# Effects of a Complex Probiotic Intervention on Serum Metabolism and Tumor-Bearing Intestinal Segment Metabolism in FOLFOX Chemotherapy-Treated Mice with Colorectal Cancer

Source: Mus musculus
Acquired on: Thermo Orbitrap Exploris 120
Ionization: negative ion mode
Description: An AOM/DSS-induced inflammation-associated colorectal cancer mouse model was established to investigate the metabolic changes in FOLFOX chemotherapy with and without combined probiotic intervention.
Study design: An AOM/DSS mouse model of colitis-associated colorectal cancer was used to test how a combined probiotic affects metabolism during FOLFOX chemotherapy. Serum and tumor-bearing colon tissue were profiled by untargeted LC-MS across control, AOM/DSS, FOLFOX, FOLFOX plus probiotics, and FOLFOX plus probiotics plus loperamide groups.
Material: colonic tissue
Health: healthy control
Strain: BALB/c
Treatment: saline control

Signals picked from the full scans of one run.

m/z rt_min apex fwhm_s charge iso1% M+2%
482.998 0.52 2.4e5 5 - - -
296.007 0.53 1.6e6 4 - - -
538.081 0.53 1.4e6 3 - - -
168.102 0.53 9.4e5 3 - - -
174.055 0.53 8.4e5 3 - - -
106.041 0.53 7.7e5 9 - - -
143.991 0.53 6.7e5 6 - - -
175.024 0.53 5.7e5 3 - - -
185.117 0.53 4.2e5 11 - - -
348.071 0.53 2.6e5 3 - - -
187.097 0.53 2.5e5 13 - - -
95.025 0.53 2.4e5 35 - - -
422.977 0.53 2.3e5 4 - - -
114.055 0.53 2.0e5 7 - - -
201.996 0.54 1.1e6 6 - - -
904.560 0.54 7.3e5 3 1 56 -
207.050 0.54 3.9e5 5 - - -
227.128 0.54 2.1e5 9 - - -
137.986 0.55 8.7e5 5 - - -
122.970 0.55 7.7e5 12 - - -
391.211 0.55 6.0e5 5 - - -
516.307 0.55 2.4e5 4 - - -
122.966 0.55 1.8e5 3 - - -
193.022 0.56 9.5e5 3 - - -
132.074 0.56 4.9e5 15 - - -
302.062 0.56 4.7e5 3 - - -
194.048 0.56 4.1e5 3 - - -
477.214 0.56 4.0e5 3 - - -
476.202 0.56 3.5e5 9 - - -
381.030 0.56 3.2e5 3 - - -
440.227 0.56 3.0e5 14 - - -
962.536 0.57 1.2e6 3 1 54 -
998.593 0.57 1.1e6 4 1 66 24
944.610 0.57 1.0e6 3 - - -
964.549 0.57 9.9e5 4 1 57 -
442.243 0.57 7.5e5 4 - - -
248.079 0.57 6.0e5 5 - - -
946.622 0.57 6.0e5 2 - - -
490.292 0.57 5.7e5 5 - - -
356.102 0.57 3.5e5 4 - - -
523.244 0.57 3.1e5 12 - - -
255.123 0.57 2.7e5 6 - - -
954.568 0.57 2.4e5 3 - - -
276.028 0.57 1.8e5 9 - - -
960.519 0.57 1.6e5 3 - - -
871.576 0.58 1.3e6 4 1 51 17
936.520 0.58 1.0e6 5 1 46 -
938.536 0.58 9.6e5 7 1 46 -
101.024 0.58 9.5e5 7 - - -
852.609 0.58 7.4e5 3 1 38 -
834.503 0.58 7.3e5 4 1 76 -
918.592 0.58 7.3e5 2 - - -
940.551 0.58 7.1e5 9 1 59 -
916.578 0.58 7.1e5 3 - - -
836.519 0.58 5.5e5 3 1 59 -
848.578 0.58 4.6e5 5 1 54 -
850.595 0.58 4.1e5 4 - - -
798.541 0.58 4.1e5 4 1 50 -
802.571 0.58 4.0e5 3 - - -
895.575 0.58 3.6e5 3 - - -
270.206 0.58 3.4e5 3 - - -
355.247 0.58 3.4e5 6 - - -
800.555 0.58 3.1e5 3 - - -
351.114 0.58 2.9e5 3 - - -
994.561 0.58 2.7e5 3 1 62 -
173.118 0.58 2.6e5 4 - - -
855.587 0.58 1.7e5 5 - - -
321.103 0.58 1.6e5 3 - - -
892.602 0.60 1.7e6 3 1 49 -
770.510 0.60 1.5e6 5 1 50 -
149.060 0.60 1.3e6 7 1 13 -
241.082 0.60 1.2e6 3 - - -
824.578 0.60 9.5e5 4 1 51 -
896.638 0.60 8.2e5 3 1 48 -
894.624 0.60 7.4e5 3 1 40 -
760.525 0.60 6.5e5 4 1 58 -
145.086 0.60 5.3e5 6 - - -
85.837 0.60 5.2e5 4 - - -
147.011 0.60 4.4e5 8 - - -
809.505 0.60 3.7e5 5 - - -
890.590 0.60 3.3e5 3 - - -
813.533 0.60 3.2e5 5 - - -
464.276 0.60 3.1e5 4 - - -
86.061 0.60 3.0e5 4 - - -
116.071 0.60 2.5e5 35 - - -
86.172 0.60 1.6e5 3 - - -
82.946 0.61 1.1e6 5 - - -
80.279 0.61 1.1e6 5 - - -
912.521 0.61 8.5e5 6 - - -
810.505 0.61 7.5e5 5 1 70 -
736.525 0.61 7.5e5 5 1 43 -
109.040 0.61 7.2e5 5 - - -
142.060 0.61 6.6e5 4 - - -
83.170 0.61 6.1e5 5 - - -
970.560 0.61 6.1e5 6 1 48 -
826.595 0.61 5.5e5 3 1 45 -
83.058 0.61 5.3e5 4 - - -
304.077 0.61 5.2e5 3 - - -
83.394 0.61 5.0e5 5 - - -
301.103 0.61 4.6e5 3 - - -
785.505 0.61 4.2e5 5 - - -
201.149 0.61 3.7e5 7 - - -
145.050 0.61 3.6e5 5 - - -
814.536 0.61 3.3e5 4 - - -
96.512 0.61 3.2e5 3 - - -
744.494 0.61 3.1e5 4 - - -
83.282 0.61 2.8e5 5 - - -
165.055 0.61 2.6e5 5 - - -
732.495 0.61 2.3e5 4 - - -
83.505 0.61 2.2e5 4 - - -
1102.766 0.61 2.0e5 3 - - -
209.117 0.61 1.6e5 4 - - -
557.286 0.62 1.3e6 5 1 32 -
315.195 0.62 1.2e6 7 - - -
843.548 0.62 1.1e6 5 1 50 25
786.505 0.62 8.6e5 6 1 39 -
559.302 0.62 7.5e5 5 1 34 -
334.209 0.62 5.7e5 6 - - -
720.494 0.62 5.1e5 5 - - -
80.391 0.62 4.7e5 5 - - -
93.398 0.62 3.6e5 4 - - -
180.015 0.62 3.2e5 4 - - -
183.102 0.62 3.0e5 5 - - -
867.546 0.62 2.8e5 5 - - -
1100.747 0.62 2.3e5 3 - - -
1074.734 0.62 2.2e5 3 - - -
93.509 0.62 1.7e5 3 - - -
512.266 0.63 7.8e5 5 - - -
233.117 0.63 6.0e5 6 - - -
75.008 0.63 4.7e5 16 - - -
257.138 0.63 4.4e5 7 - - -
112.051 0.63 3.8e5 39 - - -
339.056 0.63 2.8e5 3 - - -
535.301 0.63 2.7e5 6 - - -
163.025 0.63 2.7e5 3 - - -
972.574 0.63 2.5e5 5 - - -
401.238 0.63 2.3e5 5 - - -
395.242 0.63 1.6e5 6 - - -
169.086 0.63 1.4e5 5 - - -
794.568 0.64 1.7e6 6 1 50 17
726.541 0.64 1.4e6 5 1 53 29
533.287 0.64 1.0e6 6 - - -
131.071 0.64 6.8e5 8 - - -
493.291 0.64 4.0e5 5 - - -
480.192 0.64 2.8e5 3 - - -
974.593 0.64 2.3e5 6 - - -
454.224 0.64 2.3e5 3 - - -
87.838 0.64 2.1e5 3 - - -
278.066 0.64 1.9e5 3 - - -
297.278 0.64 1.8e5 5 - - -
641.087 0.64 1.6e5 4 - - -
363.325 0.64 1.5e5 6 - - -
507.271 0.65 1.9e6 8 1 28 -
475.198 0.65 1.3e6 5 - - -
698.510 0.65 1.2e6 6 1 45 -
329.232 0.65 1.1e6 6 1 20 -
392.227 0.65 5.6e5 4 - - -
85.171 0.65 5.5e5 5 - - -
387.192 0.65 5.4e5 7 1 33 -
479.260 0.65 5.1e5 5 - - -
956.545 0.65 4.5e5 9 - - -
804.613 0.65 4.2e5 5 1 44 -
467.276 0.65 4.0e5 6 - - -
672.495 0.65 3.9e5 5 1 49 -
307.094 0.65 3.5e5 4 - - -
84.723 0.65 3.3e5 5 - - -
432.250 0.65 2.8e5 15 - - -
179.034 0.65 2.8e5 5 - - -
829.530 0.65 2.8e5 7 - - -
85.283 0.65 2.4e5 5 - - -
90.955 0.65 2.3e5 5 - - -
189.112 0.65 2.2e5 6 - - -
696.494 0.65 2.2e5 4 - - -
760.488 0.65 2.0e5 3 - - -
458.265 0.65 2.0e5 9 - - -
82.057 0.65 2.0e5 3 - - -
474.261 0.65 1.9e5 11 - - -
90.731 0.65 1.6e5 3 - - -
189.128 0.65 1.5e5 7 - - -
742.536 0.66 1.6e6 7 1 45 -
383.242 0.66 1.6e6 5 1 22 -
157.086 0.66 7.6e5 5 - - -
446.238 0.66 6.6e5 5 - - -
914.539 0.66 6.1e5 12 1 52 -
948.579 0.66 5.4e5 7 - - -
937.555 0.66 4.9e5 8 - - -
122.981 0.66 4.6e5 21 - - -
946.562 0.66 4.4e5 7 - - -
939.566 0.66 4.0e5 7 - - -
324.217 0.66 3.6e5 4 - - -
736.489 0.66 3.0e5 5 - - -
316.198 0.66 2.8e5 6 - - -
122.983 0.66 2.2e5 11 - - -
503.263 0.66 1.9e5 5 - - -
361.309 0.66 1.8e5 7 - - -
224.067 0.66 1.7e5 7 - - -
159.102 0.67 1.2e6 6 - - -
101.060 0.67 8.6e5 4 - - -
744.551 0.67 7.7e5 7 1 49 -
111.947 0.67 7.0e5 37 - - -
125.060 0.67 4.1e5 3 - - -
942.568 0.67 3.1e5 15 1 54 -
952.516 0.67 2.2e5 5 - - -
481.255 0.67 2.1e5 11 - - -
542.258 0.68 1.4e6 5 1 23 -
792.577 0.68 1.1e6 5 1 54 -
821.562 0.68 9.8e5 7 1 48 -
227.066 0.68 9.2e5 4 - - -
819.548 0.68 7.2e5 7 1 71 -
525.232 0.68 5.6e5 7 - - -
287.087 0.68 5.2e5 3 - - -
290.062 0.68 4.9e5 4 - - -
119.036 0.68 4.7e5 3 - - -
953.549 0.68 3.7e5 6 - - -
955.566 0.68 2.6e5 11 - - -
932.585 0.68 2.5e5 7 - - -
415.178 0.68 1.9e5 5 - - -
982.568 0.68 1.6e5 7 - - -
161.045 0.68 1.5e5 23 - - -
674.509 0.68 1.5e5 5 - - -
890.540 0.68 1.5e5 7 - - -
714.505 0.70 7.3e5 7 1 47 -
913.555 0.70 6.1e5 8 - - -
929.548 0.70 3.7e5 6 - - -
411.273 0.70 2.7e5 3 - - -
933.585 0.70 2.6e5 7 - - -
891.569 0.70 2.2e5 4 - - -
460.253 0.70 2.2e5 7 - - -
131.993 0.70 2.2e5 24 - - -
981.578 0.70 1.8e5 4 - - -
527.248 0.70 1.4e5 10 - - -
225.112 0.71 1.3e6 5 1 16 -
498.287 0.71 1.1e6 9 1 27 -
716.520 0.71 7.8e5 7 1 48 -
518.274 0.71 7.7e5 9 - - -
446.274 0.71 6.3e5 11 - - -
957.583 0.71 6.2e5 7 - - -
543.240 0.71 6.1e5 7 1 31 -
958.563 0.71 5.9e5 10 1 47 -
187.133 0.71 5.4e5 8 - - -
470.274 0.71 4.7e5 11 - - -
397.258 0.71 4.5e5 8 - - -
311.167 0.71 4.3e5 12 - - -
474.305 0.71 3.9e5 9 - - -
347.278 0.71 3.6e5 3 - - -
114.019 0.71 3.4e5 26 - - -
455.263 0.71 3.0e5 10 - - -
522.305 0.71 2.9e5 10 - - -
947.594 0.71 2.8e5 4 - - -
930.534 0.71 2.8e5 7 - - -
399.219 0.71 2.8e5 15 - - -
444.258 0.71 2.5e5 11 - - -
931.568 0.71 2.4e5 5 - - -
163.112 0.71 2.3e5 4 - - -
501.247 0.71 2.1e5 12 - - -
191.013 0.71 2.0e5 21 - - -
544.273 0.71 1.9e5 11 - - -
795.551 0.71 1.9e5 4 - - -
429.247 0.71 1.8e5 11 - - -
460.281 0.71 1.7e5 11 - - -
137.024 0.71 1.6e5 17 - - -
294.045 0.71 1.3e5 5 - - -
428.085 0.72 1.4e6 8 - - -
151.060 0.72 1.3e6 5 - - -
472.290 0.72 9.5e5 9 1 30 -
477.246 0.72 5.7e5 12 - - -
304.102 0.72 5.3e5 5 - - -
122.970 0.72 5.1e5 13 - - -
122.969 0.72 5.0e5 19 - - -
846.578 0.72 4.2e5 6 1 82 -
954.531 0.72 4.0e5 9 - - -
340.078 0.72 3.8e5 7 - - -
511.302 0.72 3.5e5 7 - - -
416.154 0.72 2.8e5 6 - - -
950.613 0.72 2.3e5 5 - - -
389.268 0.72 2.2e5 5 - - -
137.010 0.72 1.8e5 34 - - -
892.557 0.72 1.8e5 5 - - -
152.986 0.72 1.8e5 5 - - -
520.289 0.72 1.4e5 3 - - -
118.014 0.73 1.2e6 21 - - -
329.028 0.73 4.8e5 6 - - -
297.065 0.73 4.0e5 4 - - -
392.118 0.73 3.5e5 5 - - -
286.092 0.73 2.9e5 4 - - -
293.050 0.73 2.2e5 7 - - -
154.947 0.73 1.7e5 6 - - -
971.595 0.73 1.7e5 7 - - -
908.552 0.73 1.6e5 4 - - -
932.544 0.73 1.4e5 5 - - -
114.056 0.73 1.4e5 23 - - -
205.028 0.74 1.2e6 24 - - -
130.014 0.74 9.7e5 19 - - -
495.258 0.74 8.9e5 14 - - -
433.217 0.74 6.1e5 4 - - -
383.082 0.74 3.1e5 9 - - -
519.257 0.74 3.1e5 14 - - -
417.139 0.74 2.9e5 5 - - -
260.040 0.74 2.5e5 8 - - -
380.045 0.74 2.2e5 13 - - -
447.258 0.74 2.0e5 13 - - -
288.928 0.74 1.9e5 23 - - -
154.014 0.74 1.9e5 9 - - -
519.278 0.74 1.9e5 10 - - -
541.255 0.74 1.5e5 12 - - -
314.017 0.75 9.7e5 9 - - -
296.991 0.75 6.7e5 12 - - -
162.040 0.75 5.5e5 10 - - -
128.035 0.75 4.4e5 22 - - -
346.040 0.75 3.3e5 11 - - -
112.003 0.75 3.3e5 27 - - -
416.191 0.75 2.8e5 3 - - -
934.563 0.75 2.5e5 8 - - -
906.531 0.75 2.0e5 6 - - -
241.045 0.75 1.8e5 31 - - -
478.250 0.75 1.5e5 11 - - -
145.014 0.76 1.1e6 21 - - -
250.056 0.76 1.0e6 17 - - -
172.024 0.76 7.4e5 9 - - -
249.062 0.76 6.1e5 5 - - -
363.066 0.76 3.6e5 9 - - -
197.006 0.76 3.5e5 9 - - -
312.002 0.76 3.1e5 13 - - -
496.289 0.76 2.9e5 9 - - -
473.274 0.76 2.9e5 15 - - -
287.006 0.76 2.7e5 10 - - -
443.096 0.76 2.3e5 8 - - -
135.045 0.76 2.1e5 19 - - -
74.024 0.76 1.9e5 25 - - -
113.991 0.76 1.8e5 15 - - -
85.029 0.77 1.5e6 22 - - -
262.027 0.77 6.3e5 7 - - -
316.005 0.77 5.6e5 12 - - -
80.965 0.77 5.3e5 13 - - -
175.024 0.77 5.2e5 19 - - -
169.011 0.77 5.2e5 11 - - -
170.996 0.77 3.7e5 5 - - -
209.006 0.77 2.9e5 9 - - -
247.984 0.77 2.8e5 7 - - -
211.133 0.77 2.6e5 3 - - -
314.935 0.77 2.4e5 10 - - -
212.017 0.77 2.2e5 19 - - -
190.024 0.77 2.1e5 13 - - -
138.986 0.77 1.9e5 10 - - -
229.012 0.77 1.6e5 7 - - -
330.012 0.78 1.3e6 11 1 13 -
298.961 0.78 4.3e5 10 - - -
333.984 0.78 3.8e5 10 - - -
290.986 0.78 2.2e5 15 - - -
496.261 0.78 2.1e5 13 - - -
212.980 0.78 1.8e5 7 - - -
187.959 0.78 1.8e5 11 - - -
219.989 0.78 1.7e5 16 - - -
271.041 0.78 1.4e5 15 - - -
97.040 0.78 1.4e5 17 - - -
351.010 0.78 1.3e5 7 - - -
83.013 0.79 7.8e5 20 - - -
300.032 0.79 4.2e5 7 - - -
171.986 0.79 4.1e5 11 - - -
283.005 0.79 3.7e5 9 - - -
327.996 0.79 3.5e5 11 - - -
148.033 0.79 2.5e5 16 - - -
402.006 0.79 2.5e5 17 - - -
184.985 0.79 1.9e5 9 - - -
244.997 0.79 1.6e5 9 - - -
385.000 0.79 1.6e5 15 - - -
239.016 0.79 1.6e5 7 - - -
206.031 0.79 1.6e5 14 - - -
224.980 0.81 2.4e5 7 - - -
675.297 0.81 2.3e5 14 - - -
253.991 0.81 1.8e5 14 - - -
163.025 0.81 1.7e5 7 - - -
401.208 0.81 1.7e5 21 - - -
305.968 0.81 1.3e5 6 - - -
393.226 0.82 6.1e5 9 1 29 -
386.032 0.82 4.3e5 16 - - -
545.257 0.82 2.0e5 13 - - -
499.229 0.82 1.6e5 8 - - -
383.045 0.83 1.4e6 13 1 17 -
426.029 0.83 2.4e5 5 - - -
175.013 0.83 2.4e5 14 - - -
120.979 0.83 2.0e5 22 - - -
297.073 0.83 1.8e5 12 - - -
316.997 0.83 1.8e5 11 - - -
469.957 0.83 1.5e5 12 - - -
580.977 0.83 1.5e5 13 - - -
403.059 0.83 1.5e5 7 - - -
379.224 0.83 1.3e5 13 - - -
290.944 0.84 9.6e5 14 - - -
227.091 0.84 8.9e5 2 - - -
143.071 0.84 4.8e5 3 - - -
174.991 0.84 4.3e5 25 - - -
561.253 0.84 2.6e5 11 - - -
299.924 0.84 2.2e5 11 - - -
94.029 0.84 2.0e5 20 - - -
251.040 0.84 1.8e5 17 - - -
277.994 0.84 1.7e5 12 - - -
313.016 0.84 1.6e5 15 - - -
369.006 0.85 6.9e5 15 - - -
393.028 0.85 6.5e5 5 - - -
